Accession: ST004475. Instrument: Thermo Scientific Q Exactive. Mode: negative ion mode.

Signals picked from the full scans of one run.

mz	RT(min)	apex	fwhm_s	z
253.217	1.23	4.5e5	3	-
322.184	1.24	4.3e6	3	1
282.153	1.24	2.9e6	3	1
297.243	1.24	1.9e6	3	1
293.176	1.24	1.5e6	5	1
269.212	1.24	1.1e6	3	1
554.346	1.24	1.1e6	3	1
271.228	1.24	9.9e5	4	-
299.259	1.24	9.5e5	3	1
320.169	1.24	8.5e5	3	-
582.377	1.24	7.4e5	3	1
235.170	1.24	7.3e5	2	-
300.200	1.24	5.8e5	3	-
602.346	1.24	5.4e5	3	1
299.202	1.24	4.7e5	3	-
330.174	1.24	4.1e5	2	-
313.238	1.24	3.7e5	4	-
272.169	1.24	3.7e5	3	-
172.991	1.25	2.7e6	9	1
242.122	1.25	1.5e6	6	1
244.137	1.25	1.2e6	6	-
242.176	1.25	7.3e5	6	-
280.138	1.25	4.9e5	3	-
273.134	1.25	4.7e5	8	-
217.108	1.25	4.4e5	3	-
258.153	1.25	4.1e5	3	-
138.988	1.25	4.0e5	10	-
277.129	1.26	7.3e5	9	1
93.035	1.26	4.4e5	11	-
116.929	1.26	1.3e6	19	-
215.092	1.26	8.0e5	9	1
134.866	1.26	7.5e5	18	-
233.103	1.26	4.6e5	9	-
291.145	1.26	4.5e5	8	-
245.103	1.26	4.0e5	10	-
259.118	1.27	1.2e6	9	-
125.899	1.27	8.7e5	11	-
174.992	1.27	5.2e5	10	-
231.087	1.27	4.8e5	10	-
161.082	1.27	3.9e5	9	-
289.129	1.27	3.6e5	9	-
123.902	1.28	3.0e6	11	-
157.050	1.28	3.9e5	10	-
141.017	1.29	6.7e7	16	1
217.003	1.29	7.8e6	13	-
83.025	1.29	7.0e6	17	1
145.050	1.29	1.4e6	9	1
87.009	1.29	1.3e6	13	-
125.900	1.29	1.2e6	12	-
119.035	1.29	8.2e5	12	-
158.939	1.29	7.8e5	9	-
299.006	1.29	7.2e5	9	1
177.077	1.29	6.7e5	9	-
155.874	1.29	6.7e5	8	-
187.097	1.29	6.4e5	10	-
165.019	1.29	5.8e5	9	-
128.035	1.29	5.0e5	13	-
127.897	1.29	4.5e5	12	-
129.019	1.29	4.2e5	9	-
173.045	1.29	3.9e5	9	-
92.975	1.29	3.8e5	14	-
203.092	1.29	3.8e5	9	-
223.020	1.30	1.8e6	11	1
201.077	1.30	5.1e5	9	-
175.061	1.30	4.9e5	9	-
110.976	1.30	4.7e5	8	-
314.946	1.30	4.5e5	11	-
305.023	1.30	4.2e5	9	-
127.040	1.30	3.9e5	13	-
144.045	1.30	3.8e5	14	-
203.023	1.30	3.8e5	14	-
248.023	1.31	3.8e6	9	1
159.066	1.31	9.0e5	10	-
146.908	1.31	4.5e5	7	-
235.973	1.31	3.8e5	12	-
217.976	1.32	1.1e6	12	1
234.976	1.32	5.7e5	13	-
99.926	1.32	5.3e5	9	-
218.006	1.32	5.0e5	12	-
201.025	1.33	2.8e6	16	1
138.020	1.33	1.2e6	23	1
98.949	1.34	1.8e6	10	-
146.966	1.34	8.9e5	9	-
78.919	1.34	7.0e5	7	-
100.946	1.34	5.8e5	10	-
202.091	1.34	4.3e5	10	-
80.917	1.35	7.8e5	8	-
141.071	1.35	7.3e5	4	-
314.975	1.35	7.1e5	11	1
143.915	1.35	3.8e5	8	-
105.989	1.36	1.3e6	25	-
365.246	1.38	8.9e5	12	1
393.278	1.38	4.5e5	10	1
132.868	1.39	2.7e6	15	-
165.837	1.39	1.1e6	13	-
119.947	1.39	3.8e5	8	-
167.834	1.39	3.7e5	10	-
136.863	1.40	7.4e5	13	-
197.808	1.42	2.6e7	7	-
195.811	1.42	2.1e7	7	-
